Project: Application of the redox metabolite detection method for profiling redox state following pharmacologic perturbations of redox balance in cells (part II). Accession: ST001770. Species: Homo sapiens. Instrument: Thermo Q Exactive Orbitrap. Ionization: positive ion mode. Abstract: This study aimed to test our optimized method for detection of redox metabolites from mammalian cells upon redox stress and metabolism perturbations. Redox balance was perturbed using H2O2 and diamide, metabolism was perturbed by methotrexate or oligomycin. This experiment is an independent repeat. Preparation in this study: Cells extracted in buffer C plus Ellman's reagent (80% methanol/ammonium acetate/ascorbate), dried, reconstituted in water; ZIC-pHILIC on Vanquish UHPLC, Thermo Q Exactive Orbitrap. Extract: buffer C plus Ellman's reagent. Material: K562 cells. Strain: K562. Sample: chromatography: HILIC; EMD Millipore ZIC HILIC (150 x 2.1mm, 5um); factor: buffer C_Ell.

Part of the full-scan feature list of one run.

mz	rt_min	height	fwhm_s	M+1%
589.504	0.12	5.4e4	28	-
74.089	0.19	1.4e5	16	-
74.079	0.22	2.3e5	12	-
144.927	0.29	5.8e5	13	-
72.081	0.29	2.8e5	80	-
253.923	0.29	5.2e4	30	-
149.013	0.32	5.6e4	42	-
144.927	0.42	5.6e5	24	-
546.399	0.42	6.7e4	65	-
75.102	0.49	1.1e5	58	-
708.484	0.52	5.9e4	51	-
146.980	0.57	1.7e5	88	-
758.218	0.57	5.0e4	44	-
136.112	0.57	4.9e4	46	-
107.967	0.67	6.3e4	38	-
172.097	0.67	5.3e4	31	-
663.452	0.69	5.5e4	58	-
337.295	0.69	5.4e4	45	-
422.383	0.69	4.8e4	33	-
210.181	0.72	1.8e5	34	-
97.991	0.72	5.6e4	72	-
214.180	0.74	4.8e4	61	-
112.087	0.77	4.8e4	46	-
247.884	0.82	8.1e4	22	-
284.814	0.82	7.3e4	19	-
269.866	0.82	5.6e4	28	-
74.105	0.82	4.9e4	12	-
162.907	0.84	1.8e5	41	-
229.199	0.84	4.7e4	19	-
184.889	0.87	2.5e5	57	-
392.167	0.87	4.9e4	34	-
478.388	0.89	4.9e4	25	-
403.304	0.92	5.3e4	36	-
373.994	0.92	4.9e4	26	-
492.453	0.94	4.9e4	49	-
472.362	0.99	5.2e4	42	-
161.107	0.99	5.0e4	52	-
416.373	1.02	4.7e4	26	-
74.113	1.05	1.5e5	23	-
224.881	1.05	1.3e5	54	-
